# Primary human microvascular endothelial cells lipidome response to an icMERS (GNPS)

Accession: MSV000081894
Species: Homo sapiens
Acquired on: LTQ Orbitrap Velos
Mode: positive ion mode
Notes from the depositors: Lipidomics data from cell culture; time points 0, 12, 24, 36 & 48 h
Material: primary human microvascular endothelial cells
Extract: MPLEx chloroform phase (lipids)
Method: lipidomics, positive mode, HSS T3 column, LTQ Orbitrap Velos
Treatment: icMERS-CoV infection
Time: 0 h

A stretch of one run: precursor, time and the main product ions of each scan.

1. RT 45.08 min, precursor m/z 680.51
[184.059:100.0], [185.029:30.6], [186.041:15.8], [227.218:3.6], [624.498:3.1], [662.709:5.8], [663.510:16.4]

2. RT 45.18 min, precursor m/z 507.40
[183.159:3.2], [329.408:5.7], [447.471:3.8], [448.404:4.0], [451.290:6.7], [461.558:6.6], [462.567:3.1], [471.531:11.0], [489.486:100.0], [490.332:6.9]

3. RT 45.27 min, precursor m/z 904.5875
[282.959:13.5], [284.325:16.7], [605.538:9.9], [623.418:12.9], [627.568:8.5], [644.565:18.7], [645.723:46.5], [677.296:10.6], [719.631:28.7], [736.563:8.9], [754.654:11.6], [773.559:9.0], [787.568:9.8], [803.831:8.7], [815.003:8.9], [817.485:13.6], [868.809:14.3], [870.464:12.2], [874.679:13.6], [886.050:9.6], [887.000:100.0], [887.851:36.8]

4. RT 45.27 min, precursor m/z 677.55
[184.073:100.0], [185.076:29.3], [186.077:12.7]

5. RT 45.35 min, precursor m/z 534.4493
[251.266:3.7], [308.263:6.5], [324.405:3.3], [404.483:4.2], [407.436:4.1], [447.415:10.7], [460.446:4.2], [475.026:5.1], [475.975:5.6], [476.714:5.7], [477.821:7.1], [478.484:9.0], [479.316:11.3], [488.470:5.3], [489.267:4.1], [498.461:7.2], [515.531:4.0], [516.499:100.0], [517.511:25.5], [525.705:5.1]

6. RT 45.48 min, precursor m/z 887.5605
[133.903:6.1], [166.131:6.2], [173.923:6.6], [184.073:8.4], [190.779:6.1], [227.202:11.3], [255.232:21.6], [269.227:9.8], [283.018:100.0], [283.263:19.7], [284.021:7.3], [284.328:6.9], [287.237:15.4], [309.277:8.1], [328.906:6.3], [341.304:32.2], [343.261:12.2], [380.712:6.5], [578.831:6.4], [591.186:6.6], [605.549:21.9], [627.526:21.6]

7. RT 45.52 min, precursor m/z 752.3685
[184.021:100.0], [284.333:15.3], [361.431:5.3], [364.357:15.4], [388.463:4.9], [389.413:8.5], [390.472:7.7], [392.000:7.1], [496.347:4.8], [497.515:15.4], [611.529:19.5], [647.592:7.0], [665.483:5.6], [689.369:5.4], [692.564:7.3], [693.503:13.2], [694.585:8.6], [695.689:5.6], [730.026:5.5], [733.992:15.8], [734.722:23.7], [735.565:18.2]

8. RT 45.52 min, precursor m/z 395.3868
[95.085:41.5], [97.101:35.1], [107.085:23.7], [109.101:100.0], [111.080:11.0], [111.116:32.5], [115.075:8.5], [121.101:28.7], [123.116:48.3], [125.096:25.4], [125.132:10.2], [127.111:8.5], [135.116:18.3], [137.132:26.6], [139.111:8.7], [149.132:43.0], [151.148:30.9], [163.148:9.1], [165.163:6.4], [191.178:12.4], [377.376:6.0], [395.384:7.0]

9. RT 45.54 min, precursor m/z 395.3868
[95.076:10.6], [97.122:11.1], [109.120:14.9], [111.129:9.4], [121.157:4.0], [123.158:11.7], [125.142:10.5], [139.108:4.8], [149.118:20.3], [165.178:6.8], [167.157:8.9], [177.134:6.7], [191.191:27.5], [205.222:5.7], [233.201:7.6], [311.291:4.8], [319.357:6.6], [337.406:4.3], [339.411:6.4], [359.423:49.5], [377.379:100.0], [378.313:9.0]

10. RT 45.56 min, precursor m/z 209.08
[149.008:84.6], [153.139:3.4], [167.042:64.7], [182.225:7.8], [191.038:100.0]

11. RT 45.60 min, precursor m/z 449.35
[99.122:27.0], [109.110:4.3], [141.139:85.5], [142.153:73.8], [143.161:15.4], [149.112:3.8], [149.971:4.3], [151.106:5.4], [165.150:3.1], [289.158:38.6], [290.209:86.3], [291.168:100.0], [307.280:8.7], [308.210:18.0], [309.217:24.4], [391.462:9.9], [407.494:3.9], [431.454:51.8]

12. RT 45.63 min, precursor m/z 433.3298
[85.109:39.1], [99.097:17.2], [127.110:61.0], [141.123:67.1], [149.005:38.1], [275.098:95.0], [289.112:100.0], [293.154:22.2], [307.319:16.9], [375.384:4.1], [377.441:3.9], [415.387:28.5]

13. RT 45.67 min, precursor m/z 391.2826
[113.111:30.4], [149.045:100.0], [167.046:21.6], [261.145:13.5], [279.101:94.3], [279.714:3.2], [333.334:4.5], [335.273:4.3], [373.353:20.8]

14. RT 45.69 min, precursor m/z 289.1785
[106.086:100.0], [121.101:69.7], [123.080:35.7], [205.195:43.8], [228.204:50.5], [238.872:41.5], [268.008:38.0], [289.178:89.3]

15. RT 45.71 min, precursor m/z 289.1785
[88.100:7.6], [101.004:5.3], [107.104:19.8], [113.065:8.5], [135.173:14.9], [175.055:5.6], [177.196:19.2], [179.106:6.2], [201.255:6.3], [205.246:15.7], [217.203:7.2], [228.287:9.3], [229.181:11.4], [231.151:5.9], [232.057:4.8], [233.184:10.8], [246.826:8.6], [251.763:6.2], [271.248:100.0], [272.259:19.5], [273.104:7.4], [274.103:6.7]

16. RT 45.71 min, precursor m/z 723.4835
[146.981:26.9], [184.073:24.4], [185.076:3.1], [500.481:8.4], [540.474:100.0], [664.465:7.5]

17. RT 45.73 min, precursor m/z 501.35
[333.161:5.6], [389.223:100.0], [445.286:67.5], [501.348:18.5]

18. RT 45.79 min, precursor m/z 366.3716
[95.085:7.5], [97.101:11.7], [100.075:5.9], [109.101:7.6], [111.117:8.9], [114.091:6.6], [121.101:6.1], [123.117:5.7], [125.096:3.9], [128.107:6.9], [135.117:8.1], [142.122:5.3], [149.132:7.6], [156.138:4.7], [163.148:6.1], [170.154:4.1], [184.169:4.0], [212.200:4.0], [226.216:3.8], [331.335:22.8], [349.346:25.6], [366.373:100.0]

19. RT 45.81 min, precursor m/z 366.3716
[184.138:3.3], [198.140:3.8], [212.206:4.1], [226.194:4.7], [240.245:6.5], [254.270:6.5], [268.293:5.9], [282.242:5.5], [296.313:5.4], [310.346:4.2], [331.370:40.9], [348.360:4.5], [349.366:100.0]

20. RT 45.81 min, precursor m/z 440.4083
[123.116:1.8], [283.263:9.9], [300.289:14.3], [340.320:57.5], [384.347:2.5], [440.409:100.0]

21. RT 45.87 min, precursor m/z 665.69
[227.277:3.0], [326.375:29.1], [340.408:100.0], [541.543:14.4], [591.442:9.5], [608.598:3.5], [609.451:40.8], [630.710:5.3], [647.509:96.6], [648.484:3.3]

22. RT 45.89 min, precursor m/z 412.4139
[111.113:3.6], [123.132:5.7], [167.203:7.2], [301.113:3.2], [338.419:5.4], [359.353:6.0], [366.366:4.8], [370.428:3.4], [377.416:40.4], [394.484:100.0], [395.375:23.9]

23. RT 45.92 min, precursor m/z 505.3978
[337.409:4.8], [363.349:6.0], [375.141:3.1], [377.462:4.4], [379.343:3.4], [429.484:3.2], [445.500:11.5], [447.447:11.3], [449.499:4.5], [460.397:8.8], [469.495:9.7], [487.528:100.0], [488.462:14.4]

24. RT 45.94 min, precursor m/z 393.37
[95.085:35.9], [97.101:26.2], [109.101:50.3], [111.116:25.2], [113.059:14.8], [123.117:55.3], [137.132:65.4], [141.091:15.8], [151.148:35.1], [165.127:18.9], [165.164:25.9], [179.143:17.2], [179.179:25.1], [183.138:66.8], [207.174:17.4], [221.190:15.2], [225.185:15.7], [249.221:17.6], [291.268:14.7], [357.351:14.9], [375.361:54.4], [393.374:100.0]

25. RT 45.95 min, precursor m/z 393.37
[123.127:5.9], [165.169:7.0], [183.231:6.4], [197.154:5.5], [207.227:6.1], [221.237:5.3], [225.193:6.6], [239.205:10.7], [249.254:8.4], [253.251:11.0], [263.242:5.6], [267.246:12.4], [281.269:13.3], [291.323:5.2], [295.285:14.0], [309.316:16.7], [323.300:10.8], [337.387:6.8], [347.398:8.2], [357.395:11.8], [375.384:100.0], [376.289:16.6]

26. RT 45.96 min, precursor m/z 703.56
[184.061:100.0], [185.064:27.8], [186.040:11.2], [685.587:13.3]

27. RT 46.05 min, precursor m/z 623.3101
[267.200:34.0], [322.002:24.8], [511.354:3.4], [567.383:28.2], [604.687:7.5], [606.199:100.0]

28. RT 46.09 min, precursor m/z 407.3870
[151.123:8.6], [165.154:7.9], [169.079:8.6], [183.144:8.5], [197.169:10.0], [207.213:7.5], [211.144:13.1], [225.204:17.2], [239.247:14.5], [253.227:15.7], [267.244:19.8], [281.289:22.8], [295.187:20.4], [309.304:17.3], [323.323:21.6], [333.349:8.0], [337.318:13.1], [351.357:12.5], [361.389:16.7], [371.399:8.9], [389.400:100.0], [390.353:7.6]

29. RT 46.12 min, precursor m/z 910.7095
[227.201:3.3], [255.231:7.3], [283.018:100.0], [283.261:6.1], [284.021:14.0], [311.293:4.6], [341.304:4.2], [342.307:3.4], [628.535:7.3], [650.519:10.6], [651.532:4.2]

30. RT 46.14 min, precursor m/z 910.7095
[283.044:36.9], [284.332:5.4], [311.353:3.1], [628.722:6.2], [629.690:6.2], [649.641:19.1], [650.649:100.0], [651.642:82.6], [852.333:3.6], [875.827:3.3], [892.781:4.3]

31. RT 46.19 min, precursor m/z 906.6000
[227.121:5.9], [283.088:22.1], [284.291:8.8], [287.063:7.1], [325.226:3.8], [566.580:3.7], [597.604:4.0], [601.724:3.8], [625.520:15.1], [629.915:6.6], [647.548:100.0], [664.604:4.2], [721.803:4.3], [724.282:5.1], [829.249:6.3], [843.942:5.0], [848.638:4.6], [871.594:4.2], [887.942:4.0], [888.902:18.9], [889.768:18.8], [890.532:4.7]

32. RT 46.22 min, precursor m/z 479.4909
[140.125:31.8], [141.139:1.0], [308.340:1.6], [405.465:4.1], [423.185:5.1], [433.430:13.2], [434.333:2.9], [443.423:1.1], [460.556:1.2], [461.447:15.8], [462.378:13.9], [479.487:100.0]

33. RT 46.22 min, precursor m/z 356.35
[97.100:6.9], [100.075:4.5], [106.897:3.3], [111.116:3.6], [113.072:4.0], [166.218:3.4], [205.094:3.4], [294.315:21.0], [300.325:6.0], [303.304:9.5], [308.334:4.9], [310.310:20.2], [314.342:9.4], [321.314:13.9], [326.341:100.0], [328.322:11.2], [338.341:70.6]

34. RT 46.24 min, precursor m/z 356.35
[310.376:5.7], [326.347:10.8], [338.327:24.8], [339.301:100.0]

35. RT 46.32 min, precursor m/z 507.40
[447.486:3.0], [449.420:3.3], [451.150:5.6], [461.539:10.1], [462.505:4.4], [471.483:10.4], [489.442:100.0], [490.419:7.7]

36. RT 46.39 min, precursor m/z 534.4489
[294.317:3.2], [404.387:4.0], [422.258:4.9], [423.233:5.5], [447.295:10.3], [459.807:3.1], [474.489:3.2], [477.663:3.7], [478.568:8.7], [479.366:11.1], [489.585:5.8], [490.483:3.1], [499.492:5.7], [502.534:5.2], [506.618:3.3], [516.531:100.0], [517.575:34.4], [519.632:3.1]

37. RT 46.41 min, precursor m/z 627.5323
[269.191:6.4], [314.312:11.5], [339.302:12.1], [341.295:100.0], [571.381:3.0], [609.544:3.7]

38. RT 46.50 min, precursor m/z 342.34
[282.315:100.0], [314.304:9.5], [324.324:4.6]

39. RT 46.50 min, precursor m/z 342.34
[282.340:100.0]

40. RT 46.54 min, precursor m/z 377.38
[95.093:8.4], [97.100:8.9], [107.138:4.3], [109.100:13.4], [111.077:10.2], [113.125:4.3], [121.143:7.2], [123.080:20.2], [125.146:10.8], [135.162:4.2], [149.115:10.8], [153.199:4.6], [165.151:8.5], [167.175:40.0], [177.168:9.8], [191.148:32.5], [275.333:4.4], [289.256:4.5], [303.319:4.2], [319.344:11.5], [359.385:100.0], [360.350:5.3]

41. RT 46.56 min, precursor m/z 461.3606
[83.069:12.0], [85.099:34.9], [97.090:4.4], [99.109:22.1], [121.027:23.6], [123.081:5.7], [141.149:51.2], [148.985:13.2], [155.118:29.9], [166.985:13.4], [191.029:34.2], [209.006:31.5], [219.137:5.9], [289.159:50.7], [303.174:25.9], [307.152:100.0], [321.198:93.6], [335.295:4.8], [403.333:7.9], [405.239:30.2], [443.380:71.3], [444.346:9.1]

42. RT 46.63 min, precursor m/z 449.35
[85.095:36.3], [86.092:12.3], [99.096:24.9], [100.089:14.9], [109.084:4.9], [123.089:9.8], [141.104:82.7], [142.143:66.4], [143.128:15.1], [148.990:7.1], [149.995:5.8], [151.069:9.2], [289.080:39.8], [290.168:94.9], [291.150:100.0], [307.210:13.0], [308.184:30.5], [309.263:43.8], [391.376:21.8], [407.405:5.4], [413.507:8.3], [431.404:73.9]

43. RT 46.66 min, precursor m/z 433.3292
[123.112:4.4], [127.102:61.3], [137.129:3.3], [141.120:74.8], [149.009:46.6], [163.159:3.0], [275.078:100.0], [289.103:93.6], [293.135:28.5], [307.211:19.9], [321.219:4.9], [335.352:3.1], [363.429:3.2], [375.412:4.8], [377.405:7.7], [414.663:4.6], [415.411:45.3], [416.371:3.8]

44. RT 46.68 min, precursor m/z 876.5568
[207.079:10.1], [284.232:16.4], [294.113:11.3], [300.177:9.9], [577.566:11.8], [583.064:15.3], [583.792:23.4], [599.400:9.8], [603.544:10.0], [621.610:11.1], [636.979:10.2], [691.775:100.0], [696.674:9.5], [705.976:11.4], [724.709:11.2], [759.391:17.2], [789.667:27.4], [840.845:13.4], [841.898:11.0], [845.476:14.0], [858.798:86.5], [859.782:42.5]

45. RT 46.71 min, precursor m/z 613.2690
[239.237:32.3], [339.978:14.9], [557.413:3.1], [594.861:3.7], [596.161:100.0]

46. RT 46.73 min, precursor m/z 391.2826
[113.072:32.1], [148.992:100.0], [167.013:21.5], [261.059:14.4], [279.095:85.0], [333.288:3.7], [373.350:19.2]

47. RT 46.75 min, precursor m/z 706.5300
[184.025:100.0], [185.034:25.6], [186.067:11.8], [688.548:3.1]

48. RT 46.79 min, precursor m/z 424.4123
[123.151:4.0], [139.168:4.1], [154.098:13.9], [253.276:6.7], [268.308:4.4], [269.154:3.1], [284.325:7.9], [326.309:39.5], [340.358:4.9], [350.404:3.8], [365.388:6.1], [367.359:3.6], [368.313:5.6], [369.181:17.1], [378.366:5.4], [379.437:6.3], [380.404:4.4], [382.463:7.7], [388.303:6.0], [389.421:6.2], [406.410:100.0], [407.403:73.1]

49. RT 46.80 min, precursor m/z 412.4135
[95.085:5.3], [97.101:10.8], [105.022:4.6], [109.101:14.5], [111.116:7.9], [123.116:11.0], [146.081:6.5], [149.132:7.0], [167.142:5.2], [189.016:6.5], [298.310:7.2], [301.140:21.6], [326.340:12.5], [338.378:28.0], [352.390:6.6], [356.360:6.0], [370.372:4.7], [377.379:5.4], [382.402:9.9], [393.427:6.8], [394.404:100.0], [412.416:61.7]

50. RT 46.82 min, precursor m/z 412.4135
[123.082:13.8], [167.124:11.0], [301.175:3.6], [338.414:13.5], [352.400:5.5], [356.415:3.2], [359.433:8.7], [366.338:5.1], [370.407:3.4], [377.421:100.0], [394.451:70.2], [395.389:58.0]

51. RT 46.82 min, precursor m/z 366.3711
[95.085:8.2], [97.101:13.1], [100.075:3.9], [109.101:7.0], [111.117:10.2], [114.091:7.8], [121.101:5.5], [123.117:5.7], [128.107:6.8], [135.117:8.4], [142.122:5.7], [149.132:8.3], [156.138:5.0], [163.148:5.5], [170.153:3.9], [198.185:3.9], [212.201:4.2], [226.216:4.0], [240.232:4.1], [331.335:23.1], [349.346:25.5], [366.374:100.0]

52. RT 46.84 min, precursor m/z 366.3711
[184.195:3.4], [198.174:4.2], [212.187:5.7], [226.211:5.8], [240.273:5.6], [254.255:6.6], [268.267:7.0], [282.289:7.1], [296.307:6.1], [310.348:5.7], [331.355:45.0], [348.393:4.3], [349.388:100.0]

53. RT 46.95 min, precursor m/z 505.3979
[195.168:4.4], [239.129:6.6], [277.177:4.0], [377.238:4.8], [403.489:3.2], [421.466:4.4], [431.412:5.0], [445.458:7.0], [447.687:4.2], [459.561:10.9], [460.505:3.5], [469.481:4.2], [487.476:100.0], [488.532:12.9]

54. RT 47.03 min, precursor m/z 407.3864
[95.085:51.9], [97.101:25.7], [109.065:17.2], [109.101:81.6], [111.116:20.8], [113.059:100.0], [123.080:31.2], [123.117:82.7], [127.075:26.7], [137.096:37.9], [137.132:61.7], [141.091:23.6], [151.111:28.1], [151.148:53.8], [155.106:30.3], [165.127:22.2], [165.163:24.6], [169.122:15.5], [179.143:24.6], [179.179:14.4], [193.158:16.4], [407.387:20.3]

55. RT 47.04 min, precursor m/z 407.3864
[137.154:11.1], [151.144:10.6], [169.170:12.6], [179.173:9.1], [183.173:10.1], [197.183:16.9], [207.176:8.3], [211.198:16.8], [225.203:23.9], [239.212:22.4], [253.222:22.5], [267.221:31.8], [281.270:27.2], [295.260:22.5], [309.314:24.8], [323.297:30.3], [333.387:8.6], [337.353:17.4], [351.314:18.0], [361.415:20.8], [371.402:9.2], [389.384:100.0]

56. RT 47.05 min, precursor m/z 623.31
[249.248:3.3], [267.228:55.8], [322.010:35.9], [371.109:4.1], [511.377:3.6], [567.329:52.0], [604.809:11.9], [605.708:27.1], [606.323:100.0]

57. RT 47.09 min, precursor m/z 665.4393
[146.981:13.4], [149.060:11.9], [184.073:23.0], [207.137:8.4], [283.262:7.1], [347.254:6.3], [433.403:5.5], [439.200:13.0], [468.069:6.4], [479.233:20.2], [495.264:37.0], [496.272:8.6], [497.233:35.7], [535.294:52.2], [540.475:8.5], [541.476:69.9], [551.327:35.8], [553.297:35.2], [591.356:76.4], [607.384:12.5], [609.366:15.1], [647.420:100.0]

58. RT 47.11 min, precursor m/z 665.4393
[541.478:5.9], [591.367:11.2], [607.405:3.1], [609.352:44.3], [647.441:100.0]

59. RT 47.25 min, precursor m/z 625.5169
[91.054:31.3], [93.069:17.5], [95.085:43.1], [97.101:17.7], [105.069:20.7], [107.085:13.8], [109.101:26.1], [117.069:10.0], [119.085:26.1], [121.101:25.6], [123.117:13.4], [131.085:11.8], [133.101:19.8], [135.117:18.3], [147.117:11.2], [149.132:10.1], [203.179:22.2], [247.242:8.7], [265.252:15.6], [339.288:100.0], [393.299:9.9], [625.517:54.6]

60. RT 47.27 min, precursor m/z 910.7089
[133.086:6.7], [184.073:8.9], [203.054:3.6], [227.200:8.6], [255.231:19.3], [265.013:3.3], [283.018:100.0], [283.263:21.9], [284.022:11.0], [285.028:3.2], [311.294:13.3], [341.301:5.7], [341.962:3.1], [342.306:4.3], [628.536:9.6], [650.518:11.6]

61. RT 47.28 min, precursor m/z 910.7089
[255.270:11.6], [283.089:54.2], [284.178:7.5], [628.714:9.5], [629.739:7.6], [649.661:19.6], [650.620:100.0], [651.627:82.8], [668.708:4.3], [669.713:4.3], [725.809:4.1], [874.942:3.6], [875.828:7.7], [880.904:23.2], [892.636:15.1], [893.787:11.8]

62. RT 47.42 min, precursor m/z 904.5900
[227.134:11.7], [309.374:14.1], [544.470:10.4], [551.460:37.7], [583.489:10.0], [596.591:9.3], [611.645:10.1], [647.636:11.5], [662.660:13.2], [680.726:9.7], [719.737:17.8], [831.683:10.6], [841.382:9.4], [844.910:14.9], [846.727:21.0], [868.664:15.0], [869.584:15.4], [870.756:13.8], [872.771:9.7], [874.684:9.4], [886.678:100.0], [887.789:64.5]

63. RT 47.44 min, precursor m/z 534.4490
[209.113:3.6], [307.294:6.2], [311.328:4.4], [328.343:22.8], [404.314:5.6], [406.342:4.1], [423.025:6.2], [434.461:5.9], [447.401:5.2], [474.572:9.0], [475.735:5.7], [476.504:11.9], [478.576:6.6], [479.259:22.6], [487.428:3.6], [489.553:4.2], [492.369:3.7], [498.479:7.0], [502.458:3.7], [516.477:100.0], [517.517:25.9], [518.527:4.0]
